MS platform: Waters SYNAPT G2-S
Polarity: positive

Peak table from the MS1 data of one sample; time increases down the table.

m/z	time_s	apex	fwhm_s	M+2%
745.530	771	3.3e2	16	-
959.790	771	3.2e2	11	-
451.173	771	2.9e2	10	-
402.241	771	2.9e2	25	-
307.115	771	2.7e2	10	-
979.845	771	2.6e2	6	-
1017.681	771	2.6e2	7	-
536.167	771	2.2e2	10	-
927.717	772	8.3e2	15	-
482.456	772	7.9e2	6	-
520.413	772	6.3e2	6	-
504.439	772	6.3e2	7	-
717.559	772	3.6e2	13	-
731.575	772	3.4e2	11	-
165.114	772	3.1e2	36	-
732.537	772	2.7e2	13	-
537.489	772	2.2e2	7	-
723.513	772	2.2e2	15	-
697.581	772	2.1e2	11	-
726.629	772	2.0e2	8	-
705.547	773	6.1e2	11	-
748.557	773	4.7e2	12	-
707.485	773	3.9e2	7	-
820.566	773	3.5e2	37	-
656.541	773	2.7e2	12	-
787.610	773	2.4e2	11	-
703.533	773	2.2e2	6	-
627.664	773	2.1e2	9	-
638.487	774	6.4e2	11	-
813.604	774	6.1e2	19	-
572.490	774	5.0e2	25	-
640.588	774	4.2e2	69	-
615.386	774	4.0e2	13	-
551.504	774	4.0e2	20	-
712.614	774	3.9e2	12	-
661.540	774	3.8e2	8	-
656.548	774	3.7e2	18	-
678.477	774	3.3e2	33	-
914.764	774	3.2e2	10	-
932.728	774	3.1e2	11	-
